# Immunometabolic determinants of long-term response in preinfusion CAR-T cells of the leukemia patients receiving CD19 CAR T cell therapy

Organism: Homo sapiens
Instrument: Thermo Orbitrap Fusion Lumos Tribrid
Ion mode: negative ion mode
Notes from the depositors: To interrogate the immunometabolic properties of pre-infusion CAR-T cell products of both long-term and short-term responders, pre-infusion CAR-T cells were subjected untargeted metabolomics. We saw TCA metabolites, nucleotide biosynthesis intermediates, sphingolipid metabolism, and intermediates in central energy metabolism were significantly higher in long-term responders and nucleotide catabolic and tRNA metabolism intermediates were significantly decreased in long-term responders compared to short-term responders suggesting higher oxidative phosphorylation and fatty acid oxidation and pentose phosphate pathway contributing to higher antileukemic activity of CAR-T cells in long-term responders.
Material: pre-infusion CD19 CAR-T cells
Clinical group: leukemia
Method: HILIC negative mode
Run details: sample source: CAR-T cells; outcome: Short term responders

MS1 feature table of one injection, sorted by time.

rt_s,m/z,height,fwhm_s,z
56,400.3063,1.1e5,5,-
56,196.0254,1.1e5,8,-
56,157.0507,1.1e5,306,-
56,242.1034,1.0e5,6,-
56,183.0045,8.6e4,8,-
56,353.2158,7.2e4,4,-
56,171.0776,6.2e4,51,-
56,397.2262,5.9e4,6,-
56,185.0462,5.4e4,11,-
56,372.2756,1.6e5,4,-
56,173.0819,7.0e4,19,-
56,71.9986,4.6e4,17,-
57,118.9270,3.0e5,6,-
57,195.0451,2.8e5,12,-
57,89.8137,2.0e5,5,-
57,183.0120,1.6e5,5,-
57,184.9383,1.5e5,5,-
57,132.8679,1.2e5,11,-
57,386.0499,1.2e5,3,-
57,133.0021,1.0e5,4,-
57,134.8656,5.9e4,8,-
57,88.9881,5.9e4,5,-
58,93.0095,3.2e5,4,-
58,201.3515,2.7e5,4,-
58,367.3582,2.4e5,5,1
58,385.0460,2.2e5,5,-
58,100.9337,1.8e5,2,-
58,323.1687,1.7e5,3,-
58,178.2925,1.7e5,6,-
58,187.0073,1.5e5,9,-
58,289.0870,1.5e5,4,-
58,269.2485,1.3e5,4,-
58,199.0081,1.1e5,7,-
58,257.9471,1.0e5,5,-
58,337.1848,9.5e4,4,-
58,388.0205,8.9e4,4,-
58,261.6279,8.1e4,4,-
58,499.2325,8.1e4,5,-
58,287.0032,8.0e4,39,-
58,180.0344,6.0e4,6,-
58,71.9997,3.5e4,54,-
58,367.2434,2.2e5,5,-
58,273.1272,1.9e5,3,-
58,413.1972,1.7e5,5,-
58,366.2501,1.4e5,6,-
58,295.1374,1.1e5,2,-
58,667.5334,1.0e5,4,-
58,245.9836,9.5e4,228,-
58,361.2600,8.7e4,4,-
58,407.2570,7.7e4,2,-
58,112.0404,5.7e4,28,-
59,288.0764,3.0e5,4,-
59,289.9989,2.5e5,258,-
59,246.1127,2.3e5,5,-
59,305.2155,1.6e5,3,-
59,81.9721,1.2e5,7,-
59,135.9710,6.6e4,6,-
59,291.1999,2.2e5,3,-
59,299.2017,1.6e5,2,-
59,653.3022,1.6e5,3,-
59,152.0355,8.0e4,9,-
59,192.0237,6.8e4,10,-
59,168.0301,6.2e4,7,-
59,172.0620,4.3e4,6,-
60,144.9599,2.9e5,2,-
60,429.1949,2.6e5,6,1
60,295.2278,2.4e5,2,-
60,290.9688,1.7e5,3,-
60,227.2015,1.6e5,3,-
60,126.0197,1.5e5,12,-
60,213.9637,1.4e5,2,-
60,475.3796,1.4e5,2,-
60,449.1746,1.2e5,2,-
60,225.0618,1.2e5,3,-
60,457.2262,9.8e4,6,-
60,126.9050,9.0e4,61,-
60,325.2745,7.5e4,3,-
60,283.2282,6.0e4,2,-
60,149.0097,5.6e4,3,-
60,199.1712,5.5e4,6,-
60,157.1234,5.3e4,10,-
60,155.0095,4.9e4,56,-
60,215.9589,4.7e4,5,-
60,194.9890,3.7e4,11,-
60,167.0362,3.5e4,8,-
61,160.9376,2.0e5,7,-
61,319.2286,1.7e5,3,-
61,355.1681,1.7e5,3,-
61,202.0434,1.5e5,12,-
61,311.2227,1.4e5,3,-
61,239.0935,1.2e5,3,-
61,151.0402,1.1e5,5,-
61,239.1292,1.1e5,7,-
61,255.1967,1.0e5,3,-
61,227.1650,1.0e5,3,-
61,321.2435,1.0e5,2,-
61,241.1806,8.5e4,3,-
61,195.1390,7.8e4,3,-
61,169.0870,6.8e4,36,-
61,474.3642,6.6e4,2,-
61,106.0411,6.2e4,3,-
61,220.1469,2.9e5,2,-
61,213.1495,2.5e5,5,-
61,309.1712,2.5e5,3,-
61,243.1601,2.3e5,3,-
61,144.0455,2.2e5,3,-
61,185.1185,1.7e5,3,-
61,313.2387,1.6e5,3,-
61,285.2071,1.5e5,3,-
61,241.1080,1.5e5,4,-
61,99.0452,1.5e5,4,-
61,185.0819,1.4e5,10,-
61,773.5345,1.4e5,3,1
61,199.1348,1.4e5,6,-
61,257.1758,1.4e5,3,-
61,491.3594,1.4e5,2,-
61,211.1339,1.4e5,3,-
61,235.1213,1.4e5,2,-
61,227.1288,1.3e5,2,-
61,224.0280,1.3e5,3,-
61,113.0608,1.3e5,4,-
61,241.0390,1.3e5,2,-
61,211.0976,1.3e5,2,-
61,225.0252,1.2e5,4,-
61,229.1442,1.2e5,4,-
61,199.0985,1.2e5,6,-
61,257.1394,1.2e5,3,-
61,241.1443,1.2e5,3,-
61,315.2541,1.1e5,2,-
61,271.1916,1.1e5,3,-
61,187.1341,1.1e5,3,-
61,256.1915,1.0e5,2,-
61,431.0516,1.0e5,2,-
61,473.3635,9.8e4,3,-
61,405.2862,9.4e4,2,-
61,352.2133,9.4e4,3,-
61,283.1915,9.2e4,3,-
61,255.1238,8.7e4,2,-
61,385.1788,8.7e4,3,-
61,253.1445,8.2e4,2,-
61,317.1606,8.1e4,3,-
61,225.1129,7.9e4,2,-
61,201.1140,7.9e4,4,-
61,243.1238,7.6e4,4,-
61,201.1506,7.5e4,3,-
61,213.1135,7.5e4,2,-
61,227.0925,7.4e4,3,-
61,215.1656,7.2e4,2,-
61,97.0659,7.2e4,6,-
61,149.0609,7.1e4,4,-
61,201.0775,6.7e4,5,-
61,209.1549,6.3e4,2,-
61,249.0317,6.2e4,3,-
61,243.1962,6.1e4,2,-
61,327.2539,5.8e4,2,-
61,257.2123,5.7e4,3,-
61,357.1918,5.6e4,3,-
61,335.2231,5.6e4,3,-
61,341.2696,5.4e4,3,-
61,127.0766,5.4e4,15,-
61,195.1031,5.3e4,2,-
61,172.0404,5.1e4,3,-
61,139.0766,4.9e4,6,-
61,93.0346,4.7e4,6,-
61,299.0263,4.6e4,5,-
61,315.1447,4.6e4,4,-
61,208.9838,4.3e4,41,-
61,141.0920,4.3e4,6,-
61,283.1548,4.2e4,3,-
61,125.0244,4.1e4,22,-
61,202.0745,3.9e4,8,-
61,329.2334,3.6e4,2,-
61,153.0557,3.5e4,16,-
61,179.0712,3.4e4,4,-
61,180.0297,3.3e4,6,-
61,183.0413,3.3e4,15,-
62,463.3282,3.2e5,2,1
62,201.9587,2.3e5,5,-
62,201.6864,2.1e5,13,-
62,234.9759,2.0e5,3,-
62,202.0501,1.9e5,3,-
62,157.0871,1.8e5,74,-
62,291.9888,1.7e5,3,-
62,269.1313,1.4e5,2,-
62,155.0714,1.2e5,7,-
62,215.0923,1.2e5,7,-
62,213.0553,1.1e5,2,-
62,173.1184,1.1e5,4,-
62,771.5199,1.0e5,3,-
62,214.1444,1.0e5,4,-
62,187.0980,9.5e4,12,-
62,183.1026,9.4e4,6,-
62,273.1344,8.6e4,5,-
62,745.5043,8.2e4,3,-
62,236.9714,8.2e4,2,-
62,433.3332,8.0e4,2,-
62,474.9642,8.0e4,12,-
62,145.0870,6.8e4,13,-
62,270.2073,6.3e4,3,-
62,259.1188,5.9e4,7,-
